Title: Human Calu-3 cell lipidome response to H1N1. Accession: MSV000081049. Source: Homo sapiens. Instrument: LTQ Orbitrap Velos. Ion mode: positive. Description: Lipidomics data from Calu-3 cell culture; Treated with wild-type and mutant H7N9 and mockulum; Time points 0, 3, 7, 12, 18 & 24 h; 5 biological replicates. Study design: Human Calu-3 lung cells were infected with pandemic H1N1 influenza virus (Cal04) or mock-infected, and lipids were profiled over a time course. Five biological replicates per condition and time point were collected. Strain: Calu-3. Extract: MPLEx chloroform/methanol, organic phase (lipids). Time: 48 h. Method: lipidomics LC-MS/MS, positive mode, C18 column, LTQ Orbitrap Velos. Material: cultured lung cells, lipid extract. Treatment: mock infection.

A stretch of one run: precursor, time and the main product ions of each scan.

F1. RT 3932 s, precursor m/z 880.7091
184.017,100  821.699,70  739.699,42  184.956,19  862.855,18  697.742,16  625.115,9  837.905,7  820.628,7  862.080,7  476.393,6  278.944,5  617.580,5  523.596,5  864.027,5  752.900,5  675.765,5  670.520,4  686.643,4  186.028,4  822.896,4  795.713,4  603.616,4  783.005,3  578.727,3  593.411,3  453.361,3  641.284,3  597.613,3  768.837,3  756.850,3  677.862,3  498.310,3  657.514,2  542.727,2  599.374,2

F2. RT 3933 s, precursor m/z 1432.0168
1432.018,100  1413.825,84  1371.212,47  1168.168,43  1392.963,38  1356.530,37  813.844,32  1003.131,27  1400.629,27  857.577,26  1372.183,26  1121.909,25  1186.350,25  1144.965,24  1036.979,24  838.795,23  604.702,23  1373.574,21  1396.083,19  850.648,18  1382.279,18  1160.248,18  1415.228,18  812.932,17  576.615,15  853.585,15  761.621,14  871.794,14  1344.182,14  742.629,13  825.941,12  1219.733,12  939.710,12  1397.249,11  1286.991,11  373.214,10

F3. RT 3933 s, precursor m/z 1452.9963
849.557,100  877.582,98  850.529,37  878.558,36  575.550,35  603.597,30  604.600,11  851.550,10  576.557,10  876.628,9  875.593,8  831.485,6  859.572,5  852.646,3  577.584,3  601.563,3  832.606,2  602.594,2  860.600,2

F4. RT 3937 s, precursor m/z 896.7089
878.539,100  853.706,74  184.152,73  879.154,44  585.947,39  854.725,37  601.758,32  836.125,31  615.897,27  633.728,27  662.641,27  613.558,25  625.530,24  468.275,23  527.286,22  599.674,22  464.459,21  833.806,21  612.875,20  584.263,19  614.311,18  630.311,18  591.809,18  617.311,17  800.822,16  490.414,15  816.606,15  880.099,14  597.433,14  700.979,14  304.984,13  754.978,13  489.381,12  663.498,11  528.231,11  852.562,10

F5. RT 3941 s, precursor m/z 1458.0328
853.558,100  852.658,73  851.713,58  881.621,54  880.746,54  1440.606,53  1398.152,50  977.508,47  1097.779,37  882.473,33  840.598,29  992.061,28  1426.000,28  1165.083,25  914.753,24  1393.714,23  1421.232,22  607.046,22  1400.251,21  869.659,21  1441.397,19  832.092,18  723.727,18  1226.802,18  835.745,17  1408.336,17  885.573,17  577.697,15  701.726,14  867.622,13  1411.297,13  665.734,10  605.534,10  855.661,9  879.487,8  857.789,8

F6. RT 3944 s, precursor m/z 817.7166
184.012,100  799.814,24  185.032,12  758.631,4  186.087,3

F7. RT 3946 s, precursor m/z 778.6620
183.994,100  654.660,39  185.029,25  186.086,10  760.594,7  680.565,4  568.165,3  758.597,2

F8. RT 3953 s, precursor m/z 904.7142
184.113,100  592.890,43  763.681,26  845.762,24  861.215,18  886.026,17  677.880,17  886.929,16  861.876,15  620.929,13  646.855,10  522.284,10  643.867,10  872.784,9  309.265,9  538.862,8  880.701,8  308.209,7  887.907,7  875.486,6  546.575,6  492.956,6  637.003,6  622.355,5  831.180,5  647.654,5  520.621,4  782.645,4  868.994,4  785.738,4  623.276,4  577.791,4  842.700,4  630.784,3  781.715,3  843.802,3

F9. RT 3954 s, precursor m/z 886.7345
184.068,100  868.903,46  826.702,40  868.058,37  546.384,21  827.889,20  843.704,19  701.700,18  574.485,16  788.759,15  876.472,14  603.677,14  450.515,13  283.295,13  879.459,13  602.502,12  755.390,11  723.712,10  699.952,9  763.786,9  807.934,9  490.264,8  516.193,8  459.354,8  573.754,8  524.615,7  463.359,7  850.829,6  340.350,6  381.279,6  566.711,6  764.972,6  339.210,5  494.560,5  461.341,5  303.340,5

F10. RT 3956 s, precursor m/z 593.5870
281.306,100  337.374,95  183.146,37  155.158,36  169.176,36  297.303,35  141.163,33  225.216,33  575.407,32  197.203,26  239.224,25  211.209,21  263.287,18  353.411,17  127.162,15  291.353,13  151.169,13  113.123,11  532.762,11  207.226,9  310.358,9  576.671,9  453.211,8  477.294,7  267.292,6  249.230,6  560.871,6  491.292,6  193.185,5  365.300,5  357.262,5  557.728,5  335.300,4  355.048,4  125.114,4  550.352,4

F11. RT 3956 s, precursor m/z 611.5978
357.161,100  355.119,46  356.082,31  489.860,27  594.324,21  416.112,18  596.553,17  373.110,16  603.411,16  284.229,15  595.539,13  313.356,12  550.362,12  521.442,11  476.329,10  372.149,9  496.418,9  375.358,9  540.363,8  502.535,8  505.607,7  281.155,6  418.253,5  426.104,5  485.550,5  312.330,4  359.113,4  135.167,3  575.094,3  371.113,3  580.212,3  551.374,3

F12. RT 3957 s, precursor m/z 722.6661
184.073,100  185.077,26  186.077,11  339.288,7  423.383,4  338.340,4  320.329,4  687.622,2

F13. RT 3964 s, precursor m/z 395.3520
321.368,100  303.376,55  377.443,22  135.055,12  111.139,10  121.045,10  322.292,8  265.261,7  109.118,6  209.249,6  223.148,6  177.167,6  261.302,5  123.110,5  95.094,5  247.259,5  207.259,5  335.289,4  304.361,4  195.192,4  81.112,3  219.193,3  167.213,3  239.302,3  378.312,3  141.110,3  171.055,3  137.103,3  199.185,3  291.226,3  205.226,3  139.113,3  181.991,3  161.201,2  99.118,2

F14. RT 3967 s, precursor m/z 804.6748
184.045,100  185.043,27  186.113,10  511.500,3

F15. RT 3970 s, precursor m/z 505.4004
413.465,100  347.035,62  417.208,62  487.536,61  463.323,61  460.369,44  496.161,40  253.011,39  450.210,27  385.412,25  391.978,15

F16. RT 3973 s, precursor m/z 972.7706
467.393,100  439.493,27  437.338,23  938.863,19  770.701,19  355.318,17  383.203,17  637.634,17  830.690,17  609.691,17  465.382,14  483.586,14  353.373,13  796.830,12  399.314,11  814.845,11  557.278,11  381.244,10  784.756,8  671.749,8  954.157,7  456.462,7  369.238,6  638.762,6  913.816,6  912.799,6  286.081,6  511.376,6  858.696,6  499.478,6  438.442,5  785.878,5  255.162,5  955.832,5  939.478,5  326.216,5

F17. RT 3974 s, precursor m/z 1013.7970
995.018,100  996.035,47  926.243,34  389.028,28  388.106,21  954.614,20  977.715,19  390.002,19  564.652,17  924.931,17  990.466,17  867.331,16  856.909,15  953.044,14  732.325,14  855.678,12  575.595,12  244.011,10  397.331,9  982.998,9  968.151,9  865.607,8  824.864,8  870.077,7  729.624,7  624.403,7  616.729,7  891.696,7  969.958,6  722.480,6  853.068,6  714.711,6  392.093,6  878.707,6  683.792,6  713.852,5

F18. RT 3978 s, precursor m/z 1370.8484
1353.868,100  1312.134,61  1284.811,59  1354.751,46  415.145,46  1317.477,43  1230.880,41  1356.689,39  652.659,39  1313.892,36  1124.140,34  943.043,34  785.510,33  825.482,33  1340.563,31  1040.197,30  1102.252,30  1212.136,30  1257.645,30  864.841,29  767.370,29  1297.960,29  1254.248,29  546.362,28  851.852,27  1335.169,24  522.665,23  784.791,23  701.340,22  728.488,22  1051.328,21  313.101,21  602.581,21  770.607,20  983.626,20  1017.877,20

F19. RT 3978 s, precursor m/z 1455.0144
274.969,100  604.538,21  1297.402,19  577.520,15  603.541,15  256.958,15  578.522,11  1268.739,9  265.253,9  605.552,8  576.492,8  207.968,7  575.519,7  1263.955,7  624.391,7  276.971,7  1320.645,7  656.766,6  892.534,6  447.910,6  628.305,6  935.508,6  94.132,6  409.687,6  512.355,5  242.204,5

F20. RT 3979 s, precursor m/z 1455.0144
878.587,100  851.593,97  879.597,84  877.683,75  852.617,62  850.616,56  603.621,37  577.660,32  880.599,30  853.568,24  876.960,22  575.530,21  849.599,21  605.655,21  578.577,19  576.685,18  604.692,17  833.280,12  1437.151,11  1172.857,7  875.792,6  834.550,6  601.710,6  854.649,6  865.576,5  1439.249,5  863.620,5  606.517,5  1190.235,4  1418.599,4  860.570,4  859.778,4  617.665,3  602.615,3  394.749,3  580.714,3

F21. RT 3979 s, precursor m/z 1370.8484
1353.416,100  1313.401,56  533.260,42  1311.128,42  1352.203,41  1115.018,35  1309.957,34  1323.507,30  1283.831,30  809.540,29  1341.574,28  534.655,27  1194.402,25  850.787,25  1189.274,24  973.048,24  624.835,24  849.661,24  765.709,24  880.975,23  774.851,22  1217.862,21  1033.127,21  1085.980,20  1297.750,19  601.761,19  808.832,19  830.686,19  822.792,18  1285.876,18  1320.735,17  612.663,16  1271.018,15  717.386,15  1268.237,15  574.429,15

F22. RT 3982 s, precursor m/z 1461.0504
1442.396,100  1415.382,80  1443.180,73  1418.102,58  1116.348,46  600.599,45  867.661,40  788.603,38  1444.298,38  1446.396,37  609.009,36  842.624,32  872.829,32  868.697,31  1148.875,28  1417.233,27  1093.112,26  1205.636,26  873.544,24  1423.545,24  820.705,22  801.639,22  862.654,22  773.689,22  899.801,22  746.867,21  587.761,20  1125.293,20  1329.216,20  1412.305,19  857.765,19  885.618,18  1379.581,18  634.669,18  1376.414,18  613.850,18

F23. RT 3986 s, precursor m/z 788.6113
184.039,100  771.642,11  729.604,10  505.304,10  770.743,8  690.570,5  186.156,5  394.342,5  732.457,4  504.368,4  773.221,4  185.061,4  714.992,3  381.006,3  546.462,3  496.462,3  645.655,3  536.516,2  400.402,2

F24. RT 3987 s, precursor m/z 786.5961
183.964,100  768.617,83  744.754,22  758.353,16  759.441,14  645.612,13  617.829,13  533.551,12  547.703,12  392.344,10  503.373,10  727.784,9  688.727,8  538.845,8  741.573,6  592.502,6  282.294,6  731.757,6  505.207,4

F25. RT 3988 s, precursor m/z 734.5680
184.015,100  716.793,10  184.968,8  715.830,5  593.604,4

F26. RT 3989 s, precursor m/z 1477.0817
274.969,100  601.517,40  602.524,24  184.072,15  1298.451,14  256.959,12  95.087,8  1263.456,8  109.101,6  1299.526,6  419.136,6  1440.402,5  1359.553,5  595.928,5  103.934,5  594.168,5  390.390,5  190.843,5  118.978,5  936.091,5  1098.107,5  592.244,5  428.376,5  565.014,4  126.051,4  677.644,4

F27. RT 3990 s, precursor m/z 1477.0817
875.583,100  876.521,73  601.604,34  602.571,24  877.551,17  873.692,14  878.648,11  874.628,11  603.607,6  858.632,5  604.532,4  600.515,4  599.557,4  857.891,3  900.878,3  855.585,2  872.737,2  899.676,2

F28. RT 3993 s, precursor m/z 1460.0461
885.823,100  873.671,96  1442.421,86  1400.374,78  1399.241,76  1175.416,64  1340.313,59  879.615,55  882.056,53  1305.536,53  869.755,47  1443.553,45  854.658,42  603.768,41  1312.361,40  857.040,38  1053.245,37  887.648,36  855.539,35  842.625,35  847.355,34  844.459,32  606.512,32  1179.892,32  1415.930,32  835.883,32  1092.465,30  884.782,29  1398.422,29  897.279,28  607.649,28  849.535,28  867.665,28  1441.501,27  589.686,26  601.757,25

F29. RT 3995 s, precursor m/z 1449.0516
875.505,100  847.492,94  601.732,70  848.623,60  849.639,55  876.534,55  1430.756,54  874.790,53  1410.548,49  873.690,43  573.484,41  602.498,41  1407.582,38  850.654,38  1308.401,34  574.560,33  739.826,26  1417.083,25  804.550,21  894.963,21  1431.513,20  900.079,19  1292.284,18  1245.974,18  577.647,17  833.487,16  846.480,16  575.878,15  951.991,15  652.415,15  600.544,13  825.731,13  598.489,13  1181.159,12  855.589,12  1389.610,12

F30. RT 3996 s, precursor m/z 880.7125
184.078,100  821.771,53  185.025,16  697.710,14  606.711,6  850.786,6  593.009,6  757.643,5  862.101,4  556.372,4  864.291,4  694.758,3  866.016,3  822.875,3  820.649,3  640.535,3  862.858,3  614.547,3  842.483,3  696.770,2  786.239,2  695.764,2  603.289,2  459.316,2  740.797,2  624.621,2

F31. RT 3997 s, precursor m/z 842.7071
184.040,100  824.898,88  718.720,69  833.312,26  522.290,18  769.752,17  815.024,13  795.895,13  709.355,12  719.376,12  768.673,11  696.454,11  697.129,10  796.925,9  489.371,9  642.577,8  559.719,8  317.251,8  695.566,8  512.537,8  806.766,8  701.806,7  731.400,7  783.564,7  809.230,7  782.782,6  588.923,5  291.233,5  244.276,4  813.242,4  184.831,4  388.360,4  787.908,3  476.475,2

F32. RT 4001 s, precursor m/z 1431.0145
1409.681,100  853.640,95  852.655,67  579.518,66  854.640,66  1413.554,61  1412.719,56  851.614,52  1093.886,47  825.265,46  1349.009,45  803.808,41  1231.684,40  1397.091,39  827.223,37  1279.756,37  578.416,37  876.037,36  1267.063,34  1389.455,33  1376.289,32  577.771,30  832.819,30  475.473,30  521.817,29  1169.262,27  1370.385,26  738.945,26  1286.336,25  1238.468,24  1313.649,23  736.839,21  996.466,18  1355.495,18  581.900,18  849.498,17

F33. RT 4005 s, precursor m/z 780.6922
721.528,100  656.656,62  762.845,54  392.385,46  737.634,40  682.674,29  389.360,26  763.628,22  597.589,19  748.705,14  745.727,14  184.066,11  449.365,11  312.305,10  420.305,10  634.666,9  555.531,9  735.805,8  639.787,8  393.408,8  457.510,8  733.930,7  507.362,7  741.212,7  771.801,7  301.010,6  667.506,6  388.292,6  650.805,6  576.454,6  192.091,6  274.259,5  450.449,5  394.790,5  660.954,5  237.015,5

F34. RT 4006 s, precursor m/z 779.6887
184.073,100  185.077,27  186.077,16  655.615,11  557.798,5  390.137,5  512.896,5  266.283,5  498.592,5  325.756,5  270.323,5  165.895,5  597.311,5  579.498,5  612.967,5  188.885,4  654.612,4  145.953,4

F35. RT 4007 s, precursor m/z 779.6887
681.436,100  442.098,86  720.928,84  553.440,73  746.842,64  316.196,56  177.183,54  655.589,45  365.168,40  603.066,39  596.412,37  220.255,34  358.274,34  575.830,29  183.164,26

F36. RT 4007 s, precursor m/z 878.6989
184.030,100  819.717,45  818.745,19  604.587,13  835.715,5  592.525,5  737.873,4  695.666,4  755.705,3  817.750,2  860.218,2

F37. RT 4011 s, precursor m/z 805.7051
184.073,100  185.077,33  186.077,32  187.080,7  623.498,4  146.980,3  338.188,3  252.024,3  707.461,3  539.074,3  756.454,3  261.952,2  189.173,2  521.563,2  281.756,2  425.046,2

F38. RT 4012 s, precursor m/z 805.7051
747.767,100  788.487,70  623.644,62  185.074,56  682.721,52  184.072,52  186.103,44  763.637,37  747.108,36  621.661,32  665.884,31  644.540,29  550.347,26  663.691,24  664.644,24  771.777,24  672.737,23  538.706,23  620.654,21  626.644,19  446.360,18  187.215,18  569.604,17  782.480,16  589.180,15  492.424,15  660.820,15  595.334,15  751.529,14  479.822,13  789.452,13  548.661,12  554.409,11  578.049,11  694.035,11  423.293,10

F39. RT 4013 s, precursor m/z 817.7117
817.704,100  184.001,80  799.828,16  676.749,12  185.044,10  693.818,8  632.621,6  671.716,4  758.667,3  800.834,3  548.560,3  392.412,3  393.341,3  479.506,2  478.551,2  719.668,2  365.340,2  535.613,2

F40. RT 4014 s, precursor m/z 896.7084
837.685,100  184.111,88  878.917,70  836.767,66  492.412,56  877.878,32  632.600,32  640.776,31  614.701,29  613.494,27  809.689,25  586.483,24  490.497,22  641.751,19  879.804,18  639.629,17  643.363,17  464.400,17  600.201,16  503.463,16  689.748,16  293.289,16  868.045,15  488.580,14  834.703,14  527.204,14  493.450,14  799.003,13  557.475,13  611.708,13  628.599,12  544.393,12  808.576,12  853.538,12  320.218,11  558.374,11
